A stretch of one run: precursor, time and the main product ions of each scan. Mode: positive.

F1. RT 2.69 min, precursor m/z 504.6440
433.1143	3
293.1015	3
273.0662	3
272.0631	18
271.0598	100
148.0485	3
147.0430	11
122.0267	4

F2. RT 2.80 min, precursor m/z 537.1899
445.1154	5
429.0979	11
381.0519	7
363.0418	4
345.0330	7
301.0762	5
293.1034	4
284.0629	21
283.0595	100
271.0609	7
237.0283	4
215.1382	14
175.1186	60
156.0766	10
147.0430	36
121.0280	6
116.0715	6
86.0957	5

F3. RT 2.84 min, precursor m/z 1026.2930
420.0954	13
414.1232	26
413.1233	48
294.1057	17
293.1019	100
289.0707	25
284.0802	11
283.0805	24
275.0906	9
265.0699	11
258.0422	30
214.0526	8
169.0490	11
148.0459	11
147.0434	94
139.0385	8
121.0277	85
111.0432	7

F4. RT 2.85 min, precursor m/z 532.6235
493.1032	12
391.0861	35
371.0641	9
363.0383	22
345.0265	10
327.0197	12
323.0395	8
321.0620	9
295.0511	11
283.0625	13
271.0604	25
258.0392	12
222.1082	11
156.0745	11
148.0484	11
147.0431	100
129.0997	10
121.0277	44

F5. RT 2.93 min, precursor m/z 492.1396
409.0810	2
294.1053	3
293.1018	30
213.0901	4
169.0480	2
165.0549	3
148.0465	9
147.0429	100
119.0489	3
111.0428	3

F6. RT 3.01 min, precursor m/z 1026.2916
420.0979	9
414.1261	16
413.1230	49
294.1048	18
293.1016	96
289.0702	15
283.0814	13
275.0916	21
265.0713	5
258.0429	20
257.0821	6
249.0742	7
213.0911	5
169.0482	8
148.0472	11
147.0434	100
121.0279	61
111.0437	5

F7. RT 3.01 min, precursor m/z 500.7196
326.0511	3
323.1132	38
287.0916	4
271.0607	5
255.0659	3
243.1020	4
222.1122	14
203.0690	3
178.0542	8
177.0532	100
165.0532	3
147.0427	6
145.0267	10
137.0576	3
130.0513	3
129.1033	3
123.0430	12
111.0453	4

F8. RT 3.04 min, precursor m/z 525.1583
525.1587	100
291.1744	4
283.0602	8
271.0603	10
231.0494	4
220.0963	5
213.1228	6
177.0545	9
163.0398	6
147.0447	12
121.0317	4

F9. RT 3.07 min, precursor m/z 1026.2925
420.0949	24
414.1252	17
413.1232	48
392.0793	7
294.1063	17
293.1021	98
289.0687	18
284.0805	6
283.0815	16
275.0906	24
258.0424	51
257.0809	6
249.0742	6
213.0907	6
169.0484	7
148.0470	8
147.0434	100
121.0277	66

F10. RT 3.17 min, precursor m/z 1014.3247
1014.3274	6
852.2734	3
722.2297	7
561.1771	4
560.1769	13
543.1678	9
542.1658	29
433.1129	3
400.1317	4
399.1263	23
398.1232	100
381.1149	9
380.1128	36
294.1063	4
293.1010	27
272.0907	3
271.0614	4
147.0430	23

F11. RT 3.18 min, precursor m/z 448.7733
346.0397	5
301.0131	5
287.0572	6
272.0632	26
271.0604	100
183.0310	14
169.0223	7
147.0426	28
135.0787	13
121.0311	5
113.0195	8

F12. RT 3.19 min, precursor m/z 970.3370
970.3368	20
809.2866	3
808.2822	5
678.2397	2
517.1910	7
516.1870	26
499.1795	3
498.1762	9
356.1393	3
355.1374	22
354.1338	100
337.1217	3
336.1228	15
311.0910	2
294.1062	4
293.1017	23
228.1012	4
147.0434	14

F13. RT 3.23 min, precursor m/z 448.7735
364.0474	3
346.0381	5
272.0656	11
271.0604	100
216.0226	4
201.0197	3
183.0267	3
169.0202	4
160.0164	4
147.0426	5
120.0789	5
113.0224	10

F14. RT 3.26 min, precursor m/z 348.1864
293.1845	19
223.1159	6
222.1116	61
165.0544	14
143.0935	5
137.0583	7
124.0472	6
123.0428	100
112.1124	10

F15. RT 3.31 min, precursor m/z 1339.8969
890.2722	3
889.2675	11
888.2649	33
887.2619	78
727.2142	5
726.2125	20
725.2091	52
434.1165	8
433.1131	38
273.0654	2
272.0629	16
271.0597	100

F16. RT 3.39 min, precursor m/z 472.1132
367.0651	8
364.0427	8
363.0374	59
346.0302	9
345.0279	43
327.0184	18
319.0473	6
317.0344	7
301.0722	18
295.0483	8
271.0594	31
257.0333	11
254.0431	19
185.0125	9
148.0474	10
147.0437	100
127.0407	7
121.0282	13

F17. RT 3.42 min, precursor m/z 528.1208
491.0624	5
471.0682	5
399.0408	5
367.0746	6
349.0581	7
323.0428	5
321.0621	4
303.0556	4
295.0524	7
272.0626	15
271.0596	100
257.0335	7
221.0381	5
201.0106	4
167.0011	7
147.0430	39
144.9805	4
119.0437	5

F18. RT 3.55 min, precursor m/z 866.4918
866.4918	100
864.4777	1
412.1089	1
301.0728	1
293.1032	2
283.0594	2
271.0602	1
268.1659	1
215.1362	1
169.1348	1
147.0417	3

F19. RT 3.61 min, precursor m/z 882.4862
882.4869	91
726.2143	3
725.2087	18
434.1180	2
433.1124	14
293.1029	2
272.0637	9
271.0598	100
147.0425	4

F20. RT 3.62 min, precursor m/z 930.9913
930.9890	100
822.4303	14
821.9263	9
808.9269	8
617.3326	8
616.3297	43
562.2471	11
415.1894	8
398.2052	17
346.1741	10
299.1353	12
293.1034	27
271.0603	36
245.1238	12
219.1331	9
217.1309	18
147.0430	36
120.0812	13

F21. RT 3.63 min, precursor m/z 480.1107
403.0578	16
367.0707	17
349.0607	10
335.0438	25
321.0653	11
321.0266	13
317.0334	12
257.0330	10
237.0288	23
221.0291	8
219.0162	20
203.0215	8
201.0066	10
185.0115	10
167.0023	8
147.0437	60
122.0330	8
121.0276	100

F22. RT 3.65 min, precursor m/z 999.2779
546.1322	5
545.1294	18
385.0809	5
384.0791	21
383.0761	100
365.0673	2
355.0800	3
337.0704	3
294.1050	5
293.1020	29
271.0604	11
148.0465	3
147.0431	26

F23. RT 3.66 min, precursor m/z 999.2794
546.1326	6
545.1289	17
385.0829	4
384.0804	21
383.0756	100
365.0679	2
355.0823	3
337.0699	4
294.1052	4
293.1018	33
272.0626	2
271.0592	13
148.0482	2
147.0430	28

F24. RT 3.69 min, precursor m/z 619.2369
558.0173	37
541.0070	7
540.0051	100
534.1509	5
506.1536	8
477.9893	32
475.9929	24
457.9853	5
455.9870	22
436.1202	5
415.9727	12
413.9755	15
403.1424	5
393.9707	15
351.9596	7
331.9529	8
284.1403	5
256.1446	12

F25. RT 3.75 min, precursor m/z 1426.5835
1426.5836	79
1401.2422	5
1070.1914	5
1069.6902	5
773.3590	6
565.2245	5
564.2233	25
563.2219	100
449.1926	7
448.1940	25
435.2223	6
420.2012	7
378.1587	7
377.1560	40
349.1631	11
324.1298	8
293.1009	6
110.0707	8

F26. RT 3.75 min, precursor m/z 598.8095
595.4066	7
590.3506	7
589.3452	8
492.2954	6
483.2245	7
435.1267	28
434.1230	100
348.1600	11
344.2027	6
343.7003	11
295.1749	9
285.0592	10
247.1073	7
219.1116	28
201.0871	8
191.1180	23
136.0770	17
120.0797	27

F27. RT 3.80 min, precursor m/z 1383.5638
1383.5613	71
1378.2296	4
1377.8899	6
1377.5703	5
1358.8929	4
1238.5107	5
1038.1703	4
645.2979	6
617.3066	5
532.2162	5
436.1655	19
435.2234	7
435.1620	100
321.1409	4
320.1351	23
250.1016	4
249.0985	41
221.1040	15

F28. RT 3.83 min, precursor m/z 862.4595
862.4601	100
859.3517	3
563.2269	4
411.2915	4
377.1610	2
283.0598	3
271.0612	3
147.0428	4
130.0641	3
120.0836	3

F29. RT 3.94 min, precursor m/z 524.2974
400.3496	6
399.3433	36
398.3412	100
383.3309	4
272.0633	3
255.2094	3
147.0633	4
145.0473	7
129.0527	8
127.0422	5
85.0267	4

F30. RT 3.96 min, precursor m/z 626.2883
626.2943	3
624.0342	35
623.0314	100
622.0344	5
559.0169	4
542.0093	3
541.0083	10
399.0807	3
384.3352	4
383.3317	9
381.0667	4
321.0490	3
292.1678	5
279.0386	8
261.0286	5
145.0479	4
129.0536	3
85.0294	4

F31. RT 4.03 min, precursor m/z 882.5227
882.5221	100
868.5031	7
867.4642	14
866.4659	34
865.4595	69
719.4003	6
433.1131	6
429.3008	16
413.3030	6
412.2935	10
411.2891	31
394.2799	5
393.2803	20
271.0595	22
147.0626	16
129.0542	25
125.0950	14
120.0794	5

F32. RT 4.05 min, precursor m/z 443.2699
400.3479	4
399.3452	32
398.3420	100
129.0541	4
85.0281	6

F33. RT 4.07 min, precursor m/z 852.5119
852.5124	100
850.4958	16

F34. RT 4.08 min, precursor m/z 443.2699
400.3490	5
399.3454	42
398.3413	100
147.0619	2
133.0597	3
129.0564	5
98.0961	2
85.0286	10

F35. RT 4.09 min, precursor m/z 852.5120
852.5128	100
850.4962	2

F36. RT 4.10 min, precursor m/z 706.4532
706.4534	100
704.4370	1

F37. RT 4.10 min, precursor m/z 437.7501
437.7485	7
400.3500	4
399.3447	31
398.3416	100
147.0637	3
129.0537	6
111.0443	4
98.0948	3
85.0286	13
71.0491	3

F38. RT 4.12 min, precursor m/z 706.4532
706.4532	100
704.4354	1

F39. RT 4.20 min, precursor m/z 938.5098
938.5114	100
936.4933	3
896.5287	1
895.5244	2
894.5221	4
189.0744	1

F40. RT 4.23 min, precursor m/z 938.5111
938.5112	100
896.5281	1
895.5255	3
894.5231	6
398.3437	1
380.3327	1

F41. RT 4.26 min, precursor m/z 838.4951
838.4965	100

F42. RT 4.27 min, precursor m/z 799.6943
747.1580	14
746.9012	13
746.6637	15
746.4004	11
718.6350	17
718.3864	27
718.1332	9
399.2620	12
326.2437	13
326.1705	23
227.1028	59
213.1590	100
211.1442	21
199.1072	22
185.1638	78
183.1479	19
136.0744	13
86.0926	10

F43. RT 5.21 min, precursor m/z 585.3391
585.3366	47
372.2229	11
371.2184	80
331.1891	4
325.2193	8
324.2172	23
298.2026	5
242.1322	9
217.1253	15
216.1227	100
203.1122	6
202.1070	45
170.1177	5
159.0646	18
145.0523	4
124.1194	5
123.1154	35
115.0395	7

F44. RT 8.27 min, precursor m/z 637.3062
637.3063	35
583.2488	5
582.2465	35
581.2433	100
526.1842	10
525.1804	31
469.1179	6
394.0897	7
393.0864	39
338.0268	4
337.0237	28
239.0460	4
147.1158	6

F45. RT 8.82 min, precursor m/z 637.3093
637.3074	100
582.2405	4
581.2440	13
450.1456	7
449.1480	24
239.0494	4
147.1178	8

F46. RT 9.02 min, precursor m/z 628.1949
372.1016	11
371.1013	24
359.0301	27
357.0695	20
356.0698	38
355.0696	100
300.0612	16
299.0616	59
297.0825	10
286.0101	9
285.0093	43
281.0530	16
266.9986	11
225.0420	27
224.0636	16
223.0637	58
207.0301	8
73.0474	8

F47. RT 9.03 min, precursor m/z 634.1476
634.1500	100
360.0305	13
359.0713	10
358.0634	27
357.0662	57
356.0659	22
301.0563	19
300.0605	9
299.0615	14
287.0062	8
286.0127	13
282.0514	8
225.0592	21
223.0624	22

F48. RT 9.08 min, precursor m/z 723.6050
723.6022	100

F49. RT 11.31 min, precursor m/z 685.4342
685.4384	100

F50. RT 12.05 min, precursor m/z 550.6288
550.6303	100
177.0240	3

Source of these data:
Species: Solanum tuberosum
Instrument: maXis
Study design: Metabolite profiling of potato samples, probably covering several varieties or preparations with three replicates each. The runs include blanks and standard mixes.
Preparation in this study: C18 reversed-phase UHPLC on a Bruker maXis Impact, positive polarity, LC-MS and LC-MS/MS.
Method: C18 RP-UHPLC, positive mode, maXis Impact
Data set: Food potato 2018
